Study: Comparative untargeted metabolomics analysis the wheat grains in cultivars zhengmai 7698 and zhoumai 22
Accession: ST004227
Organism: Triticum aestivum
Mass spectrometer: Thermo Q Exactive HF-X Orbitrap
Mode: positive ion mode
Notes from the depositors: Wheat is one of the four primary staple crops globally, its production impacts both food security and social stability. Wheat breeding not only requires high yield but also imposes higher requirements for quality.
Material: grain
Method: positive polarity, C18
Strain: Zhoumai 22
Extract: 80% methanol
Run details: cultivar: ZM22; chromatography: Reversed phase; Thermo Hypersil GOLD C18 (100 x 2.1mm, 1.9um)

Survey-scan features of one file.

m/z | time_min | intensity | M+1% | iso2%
197.081 | 5.37 | 1.1e7 | - | -
153.055 | 5.37 | 1.0e7 | - | -
450.161 | 5.37 | 9.5e6 | - | -
413.179 | 5.37 | 8.6e6 | 19 | -
377.121 | 5.37 | 7.5e6 | - | -
389.244 | 5.37 | 6.9e6 | 22 | -
260.053 | 5.37 | 6.3e6 | - | -
563.174 | 5.37 | 6.1e6 | - | -
490.232 | 5.37 | 6.0e6 | 29 | -
520.243 | 5.37 | 6.0e6 | - | -
154.063 | 5.37 | 5.5e6 | - | -
637.226 | 5.37 | 5.4e6 | - | -
479.119 | 5.37 | 5.0e6 | - | -
881.269 | 5.37 | 5.0e6 | - | -
397.113 | 5.37 | 4.3e6 | - | -
577.155 | 5.37 | 4.1e6 | - | -
238.071 | 5.37 | 4.0e6 | - | -
114.092 | 5.37 | 3.9e6 | - | -
509.176 | 5.37 | 3.8e6 | - | -
233.081 | 5.38 | 2.4e7 | 12 | -
605.185 | 5.38 | 2.2e7 | 33 | -
195.088 | 5.38 | 1.8e7 | - | -
447.247 | 5.38 | 1.6e7 | - | -
251.126 | 5.38 | 1.5e7 | - | -
741.203 | 5.38 | 1.4e7 | 38 | 13
251.092 | 5.38 | 1.0e7 | - | -
295.129 | 5.38 | 9.6e6 | - | -
437.237 | 5.38 | 7.5e6 | - | -
763.184 | 5.38 | 7.2e6 | 36 | -
366.116 | 5.38 | 4.8e6 | - | -
575.174 | 5.38 | 4.3e6 | - | -
469.290 | 5.38 | 4.3e6 | - | -
334.140 | 5.39 | 1.9e7 | 16 | -
497.164 | 5.39 | 5.8e6 | - | -
313.162 | 5.39 | 5.5e6 | - | -
213.112 | 5.39 | 3.8e6 | - | -
189.128 | 5.40 | 2.0e7 | 14 | -
449.163 | 5.40 | 9.2e6 | - | -
508.180 | 5.40 | 6.6e6 | - | -
245.186 | 5.40 | 5.6e6 | - | -
